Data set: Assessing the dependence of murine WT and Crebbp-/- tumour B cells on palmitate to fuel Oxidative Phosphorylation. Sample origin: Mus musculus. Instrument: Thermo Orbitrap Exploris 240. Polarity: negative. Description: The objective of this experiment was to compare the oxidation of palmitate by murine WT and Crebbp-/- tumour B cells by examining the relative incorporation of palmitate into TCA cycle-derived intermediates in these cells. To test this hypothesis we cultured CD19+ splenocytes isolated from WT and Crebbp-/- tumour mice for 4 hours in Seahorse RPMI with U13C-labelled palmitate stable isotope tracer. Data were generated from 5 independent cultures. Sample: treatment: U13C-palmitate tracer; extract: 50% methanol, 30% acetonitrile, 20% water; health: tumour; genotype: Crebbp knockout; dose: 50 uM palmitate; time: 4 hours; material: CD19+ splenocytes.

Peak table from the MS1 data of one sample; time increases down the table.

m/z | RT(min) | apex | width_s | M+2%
619.745 | 15.43 | 6.9e4 | 4 | -
591.762 | 15.43 | 6.6e4 | 4 | -
622.763 | 15.43 | 6.2e4 | 4 | -
394.860 | 15.43 | 4.3e4 | 5 | -
540.778 | 15.43 | 4.0e4 | 4 | -
328.888 | 15.43 | 3.7e4 | 5 | -
472.808 | 15.45 | 3.8e5 | 7 | -
554.754 | 15.45 | 2.8e5 | 6 | -
660.718 | 15.45 | 2.0e5 | 5 | -
766.683 | 15.45 | 1.7e5 | 5 | -
391.843 | 15.45 | 1.3e5 | 6 | -
594.747 | 15.45 | 1.3e5 | 5 | -
782.657 | 15.45 | 1.1e5 | 5 | -
888.621 | 15.45 | 1.0e5 | 5 | -
485.798 | 15.45 | 9.0e4 | 4 | -
493.785 | 15.45 | 8.8e4 | 5 | -
368.842 | 15.45 | 8.7e4 | 7 | -
399.830 | 15.45 | 7.0e4 | 5 | -
607.736 | 15.45 | 6.9e4 | 4 | -
556.752 | 15.45 | 5.4e4 | 5 | -
474.806 | 15.45 | 5.3e4 | 4 | -
596.743 | 15.45 | 4.6e4 | 4 | -
702.708 | 15.45 | 4.2e4 | 4 | -
710.699 | 15.45 | 3.8e4 | 6 | -
366.844 | 15.46 | 7.1e5 | 7 | -
182.931 | 15.46 | 6.4e5 | 7 | -
488.782 | 15.46 | 2.5e5 | 7 | -
440.803 | 15.46 | 2.3e5 | 5 | -
532.772 | 15.46 | 1.6e5 | 6 | -
676.692 | 15.46 | 1.4e5 | 5 | -
379.833 | 15.46 | 1.2e5 | 5 | -
798.631 | 15.46 | 9.9e4 | 6 | -
501.772 | 15.46 | 7.3e4 | 4 | -
638.737 | 15.46 | 6.7e4 | 4 | -
180.932 | 15.46 | 6.6e4 | 10 | -
410.834 | 15.46 | 4.9e4 | 6 | -
616.754 | 15.46 | 3.8e4 | 4 | -
288.896 | 15.46 | 3.6e4 | 7 | -
448.790 | 15.48 | 6.8e5 | 6 | 19
692.666 | 15.48 | 1.4e5 | 5 | -
814.605 | 15.48 | 1.1e5 | 5 | -
304.870 | 15.48 | 9.2e4 | 10 | -
610.721 | 15.48 | 8.0e4 | 6 | -
654.711 | 15.48 | 7.4e4 | 5 | -
509.759 | 15.48 | 6.6e4 | 5 | -
387.820 | 15.48 | 6.1e4 | 6 | -
632.729 | 15.48 | 5.4e4 | 6 | -
623.710 | 15.48 | 5.3e4 | 4 | -
122.025 | 15.48 | 4.9e4 | 267 | -
490.781 | 15.48 | 4.8e4 | 6 | -
816.603 | 15.48 | 4.8e4 | 4 | -
487.777 | 15.48 | 4.7e4 | 5 | -
382.818 | 15.50 | 5.1e5 | 9 | -
570.728 | 15.50 | 2.1e5 | 7 | -
548.746 | 15.50 | 2.0e5 | 7 | -
504.757 | 15.50 | 1.7e5 | 7 | -
384.816 | 15.50 | 1.1e5 | 7 | -
456.777 | 15.50 | 1.0e5 | 6 | -
426.808 | 15.50 | 8.7e4 | 9 | -
830.579 | 15.50 | 8.0e4 | 8 | -
670.684 | 15.50 | 7.3e4 | 7 | -
648.702 | 15.50 | 6.7e4 | 10 | -
626.695 | 15.50 | 6.7e4 | 7 | -
588.700 | 15.50 | 6.2e4 | 12 | -
550.744 | 15.50 | 6.0e4 | 7 | -
457.776 | 15.50 | 5.9e4 | 5 | -
572.726 | 15.50 | 5.5e4 | 6 | -
506.754 | 15.50 | 5.5e4 | 7 | -
832.577 | 15.50 | 5.3e4 | 5 | -
395.808 | 15.50 | 5.3e4 | 7 | -
792.623 | 15.50 | 4.8e4 | 5 | -
776.649 | 15.50 | 4.7e4 | 4 | -
526.764 | 15.50 | 4.0e4 | 16 | -
517.746 | 15.50 | 3.9e4 | 4 | -
344.862 | 15.50 | 3.8e4 | 8 | -
495.764 | 15.50 | 3.8e4 | 6 | -
464.764 | 15.51 | 5.2e5 | 19 | 27
200.942 | 15.51 | 2.7e5 | 14 | -
586.702 | 15.51 | 1.8e5 | 16 | -
708.641 | 15.51 | 1.1e5 | 6 | -
140.940 | 15.51 | 9.6e4 | 14 | -
404.826 | 15.51 | 8.3e4 | 18 | -
566.718 | 15.51 | 6.7e4 | 17 | -
710.639 | 15.51 | 5.0e4 | 8 | -
770.640 | 15.51 | 4.7e4 | 5 | -
808.596 | 15.51 | 4.7e4 | 14 | -
848.551 | 15.51 | 4.2e4 | 12 | -
282.888 | 15.51 | 4.1e4 | 10 | -
595.720 | 15.51 | 3.7e4 | 9 | -
748.658 | 15.51 | 3.6e4 | 15 | -
644.666 | 15.51 | 3.6e4 | 15 | -
156.952 | 15.53 | 2.5e5 | 14 | -
194.908 | 15.53 | 2.4e5 | 12 | -
564.720 | 15.53 | 2.0e5 | 16 | -
520.731 | 15.53 | 1.6e5 | 14 | -
119.002 | 15.53 | 8.7e4 | 13 | -
686.659 | 15.53 | 8.3e4 | 15 | -
604.674 | 15.53 | 7.9e4 | 11 | -
724.614 | 15.53 | 7.9e4 | 12 | -
846.553 | 15.53 | 7.2e4 | 14 | -
553.729 | 15.53 | 6.8e4 | 10 | -
184.929 | 15.53 | 6.7e4 | 14 | -
472.751 | 15.53 | 5.8e4 | 14 | -
642.669 | 15.53 | 5.6e4 | 13 | -
444.780 | 15.53 | 5.6e4 | 15 | -
626.720 | 15.53 | 5.5e4 | 16 | -
473.750 | 15.53 | 4.1e4 | 12 | -
110.001 | 15.53 | 3.7e4 | 12 | -
482.735 | 15.54 | 1.4e5 | 15 | -
172.917 | 15.54 | 7.1e4 | 44 | -
740.588 | 15.54 | 6.9e4 | 11 | -
604.706 | 15.54 | 4.5e4 | 7 | -
786.615 | 15.54 | 4.4e4 | 14 | -
688.656 | 15.54 | 4.3e4 | 12 | -
492.760 | 15.54 | 3.9e4 | 13 | -
603.707 | 15.54 | 3.9e4 | 10 | -
177.931 | 15.54 | 3.8e4 | 7 | -
398.792 | 15.56 | 4.5e5 | 17 | -
480.738 | 15.56 | 4.2e5 | 15 | -
320.844 | 15.56 | 2.6e5 | 15 | -
360.797 | 15.56 | 2.0e5 | 15 | -
602.676 | 15.56 | 1.7e5 | 13 | -
400.790 | 15.56 | 1.3e5 | 16 | -
141.974 | 15.56 | 1.1e5 | 13 | -
156.914 | 15.56 | 1.1e5 | 10 | -
664.677 | 15.56 | 1.0e5 | 14 | 36
582.692 | 15.56 | 8.7e4 | 12 | -
702.633 | 15.56 | 8.5e4 | 12 | -
260.906 | 15.56 | 6.5e4 | 10 | -
322.842 | 15.56 | 6.1e4 | 13 | -
612.694 | 15.56 | 5.9e4 | 7 | -
824.571 | 15.56 | 5.8e4 | 11 | -
522.728 | 15.56 | 4.6e4 | 15 | -
620.713 | 15.56 | 4.5e4 | 11 | -
704.631 | 15.56 | 4.5e4 | 12 | -
726.613 | 15.56 | 4.5e4 | 10 | -
742.650 | 15.56 | 4.4e4 | 12 | -
658.643 | 15.56 | 4.0e4 | 11 | -
804.586 | 15.56 | 3.6e4 | 7 | -
496.712 | 15.57 | 2.7e5 | 11 | -
458.756 | 15.57 | 1.8e5 | 13 | -
442.782 | 15.57 | 1.5e5 | 17 | -
200.903 | 15.57 | 1.3e5 | 11 | -
294.826 | 15.57 | 1.3e5 | 11 | -
536.704 | 15.57 | 1.0e5 | 13 | -
558.712 | 15.57 | 9.3e4 | 10 | -
520.756 | 15.57 | 8.4e4 | 12 | -
130.975 | 15.57 | 7.6e4 | 14 | -
298.862 | 15.57 | 6.8e4 | 10 | -
438.772 | 15.57 | 6.8e4 | 8 | -
504.782 | 15.57 | 6.4e4 | 15 | -
460.753 | 15.57 | 6.3e4 | 12 | -
598.666 | 15.57 | 5.6e4 | 9 | -
764.632 | 15.57 | 5.1e4 | 11 | -
840.545 | 15.57 | 5.1e4 | 11 | -
552.678 | 15.57 | 4.8e4 | 8 | -
562.716 | 15.57 | 4.7e4 | 9 | -
500.748 | 15.57 | 4.6e4 | 7 | -
86.985 | 15.57 | 4.3e4 | 10 | -
240.857 | 15.57 | 4.1e4 | 8 | -
620.680 | 15.57 | 4.0e4 | 7 | -
154.915 | 15.59 | 7.1e5 | 11 | -
292.828 | 15.59 | 4.5e5 | 10 | -
336.818 | 15.59 | 3.7e5 | 10 | -
420.800 | 15.59 | 1.7e5 | 14 | -
216.916 | 15.59 | 1.2e5 | 10 | -
376.771 | 15.59 | 1.1e5 | 10 | -
338.815 | 15.59 | 1.0e5 | 10 | -
542.738 | 15.59 | 9.3e4 | 13 | 43
642.695 | 15.59 | 8.6e4 | 12 | -
172.926 | 15.59 | 8.2e4 | 11 | -
512.685 | 15.59 | 7.2e4 | 10 | -
422.798 | 15.59 | 5.3e4 | 15 | -
570.702 | 15.59 | 4.9e4 | 7 | -
254.872 | 15.59 | 4.5e4 | 10 | -
644.692 | 15.59 | 4.4e4 | 11 | -
511.738 | 15.59 | 4.0e4 | 11 | -
780.606 | 15.59 | 4.0e4 | 10 | -
818.562 | 15.59 | 3.7e4 | 10 | -
623.685 | 15.59 | 3.7e4 | 10 | -
580.694 | 15.60 | 2.0e5 | 11 | -
436.774 | 15.60 | 1.7e5 | 9 | -
74.968 | 15.60 | 1.5e5 | 13 | -
618.650 | 15.60 | 1.2e5 | 11 | -
416.764 | 15.60 | 1.2e5 | 13 | -
596.668 | 15.60 | 1.1e5 | 9 | -
430.740 | 15.60 | 9.2e4 | 9 | -
474.730 | 15.60 | 9.2e4 | 9 | -
658.669 | 15.60 | 8.1e4 | 9 | -
536.730 | 15.60 | 5.9e4 | 9 | -
802.589 | 15.60 | 5.8e4 | 11 | -
696.624 | 15.60 | 5.7e4 | 8 | -
634.624 | 15.60 | 5.5e4 | 7 | -
611.694 | 15.60 | 5.4e4 | 7 | -
561.716 | 15.60 | 5.2e4 | 11 | -
569.703 | 15.60 | 5.2e4 | 9 | -
864.525 | 15.60 | 4.7e4 | 11 | -
660.666 | 15.60 | 4.6e4 | 7 | -
720.605 | 15.60 | 4.4e4 | 8 | -
756.562 | 15.60 | 4.3e4 | 7 | -
878.501 | 15.60 | 4.2e4 | 10 | -
574.686 | 15.60 | 3.8e4 | 7 | -
742.586 | 15.60 | 3.8e4 | 11 | -
414.766 | 15.62 | 3.1e5 | 13 | -
374.773 | 15.62 | 3.0e5 | 10 | -
498.709 | 15.62 | 1.2e5 | 10 | -
680.650 | 15.62 | 1.0e5 | 10 | 47
718.607 | 15.62 | 7.3e4 | 9 | -
620.648 | 15.62 | 7.2e4 | 10 | -
862.527 | 15.62 | 6.6e4 | 11 | -
538.702 | 15.62 | 4.3e4 | 12 | -
432.738 | 15.62 | 3.9e4 | 8 | -
162.954 | 15.62 | 3.8e4 | 14 | -
476.728 | 15.62 | 3.6e4 | 7 | -
560.710 | 15.64 | 5.2e4 | 10 | -
266.011 | 15.64 | 4.3e4 | 37 | -
503.751 | 15.64 | 4.2e4 | 10 | -
619.681 | 15.64 | 4.0e4 | 8 | -
842.543 | 15.65 | 3.7e4 | 9 | -
254.863 | 15.67 | 4.6e4 | 28 | -
298.877 | 15.70 | 4.3e4 | 22 | -
532.773 | 15.75 | 4.9e4 | 15 | -
368.843 | 15.75 | 3.8e4 | 19 | -
488.782 | 15.76 | 8.7e4 | 12 | -
554.754 | 15.76 | 7.6e4 | 12 | -
366.844 | 15.78 | 3.0e5 | 17 | -
115.004 | 15.78 | 5.2e4 | 11 | -
376.801 | 15.78 | 3.6e4 | 17 | -
204.913 | 15.80 | 5.8e5 | 8 | -
216.931 | 15.80 | 4.4e4 | 23 | -
409.931 | 15.80 | 4.2e4 | 21 | -
442.772 | 15.80 | 3.8e4 | 17 | -
244.906 | 15.81 | 6.4e5 | 22 | -
432.816 | 15.81 | 2.6e5 | 16 | -
162.960 | 15.81 | 2.4e5 | 5 | -
472.808 | 15.81 | 1.1e5 | 15 | -
246.904 | 15.81 | 4.5e4 | 18 | -
94.993 | 15.83 | 3.4e5 | 35 | -
282.903 | 15.83 | 5.3e4 | 21 | -
360.827 | 15.83 | 5.3e4 | 21 | -
426.799 | 15.86 | 5.6e4 | 20 | -
393.957 | 15.88 | 5.5e4 | 28 | -
238.889 | 15.90 | 1.1e5 | 33 | -
280.882 | 15.90 | 4.2e4 | 27 | -
73.030 | 15.91 | 4.1e5 | 12 | -
80.965 | 15.93 | 7.2e5 | 6 | -
228.932 | 15.93 | 5.0e5 | 45 | -
310.878 | 15.93 | 4.9e5 | 17 | -
162.960 | 15.93 | 4.0e5 | 30 | -
350.870 | 15.93 | 3.7e5 | 12 | -
416.842 | 15.93 | 3.4e5 | 4 | -
334.896 | 15.93 | 2.2e5 | 4 | -
188.939 | 15.93 | 2.1e5 | 54 | -
294.904 | 15.93 | 1.8e5 | 7 | -
195.906 | 15.93 | 1.3e5 | 4 | -
400.868 | 15.93 | 1.3e5 | 4 | -
456.834 | 15.93 | 1.3e5 | 4 | -
268.924 | 15.93 | 1.1e5 | 8 | -
538.780 | 15.93 | 8.7e4 | 4 | -
522.806 | 15.93 | 7.2e4 | 7 | -
424.829 | 15.93 | 6.2e4 | 6 | -
410.825 | 15.93 | 6.1e4 | 25 | -
192.911 | 15.93 | 5.1e4 | 9 | -
206.950 | 15.93 | 5.0e4 | 53 | -
117.929 | 15.93 | 4.9e4 | 4 | -
312.914 | 15.93 | 4.8e4 | 8 | -
312.876 | 15.93 | 3.9e4 | 14 | -
450.817 | 15.93 | 3.7e4 | 21 | -
278.881 | 15.95 | 7.6e4 | 28 | -
94.993 | 15.96 | 3.8e5 | 9 | -
327.985 | 15.96 | 7.3e4 | 30 | -
344.853 | 15.96 | 6.7e4 | 27 | -
174.918 | 15.96 | 3.9e4 | 32 | -
240.890 | 16.00 | 5.8e4 | 28 | -
91.022 | 16.01 | 5.1e5 | 25 | -
115.004 | 16.01 | 5.7e4 | 147 | -
287.993 | 16.01 | 4.3e4 | 31 | -
103.999 | 16.03 | 4.4e4 | 209 | -
266.929 | 16.03 | 4.3e4 | 63 | -
73.030 | 16.16 | 3.9e5 | 19 | -
117.929 | 16.16 | 8.7e4 | 4 | -
94.993 | 16.19 | 4.0e5 | 15 | -
328.879 | 16.21 | 7.3e4 | 91 | -
158.944 | 16.21 | 4.7e4 | 122 | -
195.906 | 16.24 | 2.1e5 | 6 | -
272.883 | 16.24 | 9.4e4 | 5 | -
200.957 | 16.24 | 6.1e4 | 110 | -
94.993 | 16.27 | 3.9e5 | 5 | -
117.929 | 16.27 | 1.1e5 | 4 | -
224.916 | 16.27 | 6.7e4 | 76 | -
114.934 | 16.27 | 5.1e4 | 4 | -
80.965 | 16.29 | 6.9e5 | 5 | -
222.915 | 16.31 | 1.6e5 | 203 | -
262.907 | 16.32 | 1.3e5 | 150 | -
165.058 | 16.32 | 6.8e4 | 25 | -
180.958 | 16.32 | 6.7e4 | 203 | -
90.971 | 16.34 | 2.9e5 | 44 | -
234.945 | 16.34 | 6.2e4 | 151 | -
377.983 | 16.34 | 6.0e4 | 78 | -
81.046 | 16.36 | 3.4e5 | 35 | -
162.960 | 16.36 | 2.2e5 | 26 | -
246.930 | 16.37 | 4.5e4 | 156 | -
73.030 | 16.44 | 3.8e5 | 11 | -
78.959 | 16.46 | 5.5e4 | 179 | -
195.906 | 16.47 | 1.3e5 | 7 | -
91.022 | 16.49 | 4.9e5 | 11 | -
80.965 | 16.57 | 7.0e5 | 30 | -
94.993 | 16.57 | 4.3e5 | 27 | -
254.919 | 16.57 | 1.4e5 | 196 | -
376.860 | 16.57 | 4.0e4 | 122 | -
195.906 | 16.60 | 2.2e5 | 5 | -
117.929 | 16.60 | 1.2e5 | 4 | -
272.883 | 16.60 | 1.0e5 | 10 | -
192.911 | 16.60 | 6.8e4 | 5 | -
114.934 | 16.60 | 5.2e4 | 4 | -
118.918 | 16.60 | 3.9e4 | 4 | -
96.970 | 16.67 | 3.8e5 | 111 | -
192.920 | 16.67 | 3.9e4 | 178 | -
91.022 | 16.69 | 5.2e5 | 40 | -
117.929 | 16.69 | 1.5e5 | 4 | -
114.934 | 16.69 | 7.2e4 | 6 | -
294.912 | 16.77 | 6.2e4 | 174 | -
169.098 | 16.80 | 4.2e5 | 71 | -
156.943 | 16.82 | 1.6e5 | 201 | -
217.066 | 16.84 | 4.2e4 | 241 | -
165.058 | 16.87 | 6.4e4 | 16 | -
129.019 | 16.87 | 5.7e4 | 190 | -
196.936 | 16.89 | 6.0e4 | 197 | -
194.952 | 16.92 | 1.2e5 | 186 | -
117.929 | 16.95 | 1.0e5 | 4 | -
354.878 | 16.97 | 6.3e4 | 173 | -
81.046 | 16.98 | 3.3e5 | 21 | -
193.026 | 16.98 | 4.6e4 | 186 | -
165.019 | 16.98 | 3.8e4 | 130 | -
162.960 | 17.00 | 1.4e5 | 4 | -
134.986 | 17.00 | 3.6e4 | 193 | -
272.883 | 17.03 | 4.5e4 | 9 | -
169.098 | 17.10 | 4.4e5 | 21 | -
94.993 | 17.12 | 4.3e5 | 21 | -
80.965 | 17.13 | 7.1e5 | 21 | -
162.960 | 17.13 | 1.4e5 | 18 | -
314.886 | 17.15 | 7.8e4 | 193 | -
91.022 | 17.22 | 4.7e5 | 4 | -
195.906 | 17.22 | 1.2e5 | 4 | -
80.965 | 17.23 | 6.7e5 | 5 | -
91.022 | 17.27 | 5.4e5 | 6 | -
90.971 | 17.28 | 3.5e5 | 59 | -
80.965 | 17.30 | 6.9e5 | 5 | -
94.993 | 17.30 | 4.1e5 | 5 | -
154.960 | 17.30 | 5.7e4 | 186 | -
332.896 | 17.33 | 4.0e4 | 190 | -
165.058 | 17.35 | 6.8e4 | 52 | -
80.965 | 17.46 | 7.1e5 | 11 | -
191.020 | 17.55 | 7.8e4 | 189 | -
80.965 | 17.63 | 7.2e5 | 30 | -
195.906 | 17.64 | 2.3e5 | 4 | -
123.946 | 17.64 | 1.7e5 | 6 | -
117.929 | 17.64 | 1.6e5 | 4 | -
272.883 | 17.64 | 1.1e5 | 5 | -
73.030 | 17.71 | 3.9e5 | 47 | -
172.970 | 17.73 | 1.5e5 | 183 | -
165.058 | 17.88 | 6.4e4 | 17 | -
90.971 | 17.94 | 3.9e5 | 42 | -
117.929 | 17.94 | 1.6e5 | 4 | -
195.906 | 17.94 | 1.2e5 | 4 | -
91.022 | 17.96 | 5.1e5 | 42 | -
169.098 | 17.97 | 6.0e5 | 42 | -
94.993 | 17.99 | 4.4e5 | 41 | -
194.906 | 18.06 | 5.2e5 | 7 | -
169.098 | 18.07 | 6.1e5 | 20 | -
73.030 | 18.09 | 3.9e5 | 9 | -
80.965 | 18.11 | 7.1e5 | 7 | -
91.022 | 18.11 | 5.0e5 | 9 | -
118.051 | 18.11 | 3.6e4 | 219 | -
90.971 | 18.14 | 3.8e5 | 24 | -
162.960 | 18.14 | 1.0e5 | 7 | -
194.906 | 18.21 | 5.6e5 | 4 | -
195.906 | 18.21 | 8.9e4 | 4 | -
165.058 | 18.24 | 6.2e4 | 9 | -
91.022 | 18.31 | 5.0e5 | 15 | -
94.993 | 18.39 | 4.1e5 | 5 | -
165.058 | 18.39 | 6.6e4 | 24 | -
168.961 | 18.41 | 4.4e4 | 167 | -
580.258 | 18.42 | 1.2e5 | 204 | -
166.057 | 18.42 | 4.0e4 | 6 | -
194.906 | 18.46 | 6.3e5 | 4 | -
195.906 | 18.46 | 8.7e4 | 4 | -
272.883 | 18.46 | 3.7e4 | 9 | -
169.098 | 18.47 | 5.5e5 | 9 | -
140.966 | 18.47 | 3.7e4 | 195 | -
116.929 | 18.51 | 6.2e5 | 6 | -
117.929 | 18.51 | 7.9e4 | 4 | -
123.946 | 18.51 | 4.5e4 | 6 | -
90.971 | 18.52 | 3.6e5 | 8 | -
91.022 | 18.54 | 5.1e5 | 8 | -
250.948 | 18.54 | 2.1e5 | 195 | -
256.890 | 18.61 | 4.0e4 | 162 | -
91.022 | 18.62 | 5.1e5 | 8 | -
169.098 | 18.66 | 5.7e5 | 8 | -
94.993 | 18.66 | 4.3e5 | 8 | -
